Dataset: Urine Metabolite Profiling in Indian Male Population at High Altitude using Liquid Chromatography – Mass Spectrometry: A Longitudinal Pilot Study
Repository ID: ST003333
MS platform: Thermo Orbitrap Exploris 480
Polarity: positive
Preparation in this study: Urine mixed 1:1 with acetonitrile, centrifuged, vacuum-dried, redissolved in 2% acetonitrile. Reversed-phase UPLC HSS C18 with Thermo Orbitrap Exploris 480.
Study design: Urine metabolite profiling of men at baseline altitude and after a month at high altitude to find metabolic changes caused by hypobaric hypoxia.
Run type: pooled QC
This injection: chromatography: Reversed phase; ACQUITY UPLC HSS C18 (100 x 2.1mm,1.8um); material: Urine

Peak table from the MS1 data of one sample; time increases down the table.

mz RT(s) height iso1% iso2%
371.2776 660 3.4e6 20 -
144.9824 660 3.1e6 - -
313.2355 660 3.1e6 17 -
401.2882 660 3.0e6 - -
299.2198 660 2.9e6 17 -
411.3519 660 2.4e6 14 -
631.4829 660 1.8e6 22 -
380.3379 660 1.7e6 26 -
797.1625 661 4.1e6 69 55
550.6295 661 2.7e6 42 11
124.0871 662 8.0e6 - -
781.1886 662 6.1e6 74 50
776.2332 662 4.3e6 66 42
160.9647 663 3.3e6 - -
338.3424 666 6.9e6 24 -
184.9858 666 3.9e6 - -
1278.3550 668 2.9e6 - -
1276.3555 668 2.4e6 - -
184.9859 672 4.2e6 - -
111.0204 672 2.9e6 - -
154.9905 678 2.2e6 - -
136.0484 679 6.6e6 - -
184.9858 679 4.4e6 - -
111.0204 679 2.5e6 - -
111.0204 685 3.2e6 - -
536.1664 686 2.1e6 48 21
122.0966 687 2.0e6 - -
182.9854 689 1.7e6 - -
855.2074 692 4.9e6 68 48
871.1814 692 3.4e6 74 65
850.2521 693 2.7e6 66 63
154.9904 693 1.9e6 - -
201.9913 693 6.1e6 - -
111.0204 693 3.5e6 - -
136.0483 696 6.1e6 - -
201.9913 698 6.1e6 - -
101.0711 702 6.2e6 - -
111.0204 705 3.4e6 - -
124.0871 706 5.2e6 - -
184.9858 708 5.7e6 - -
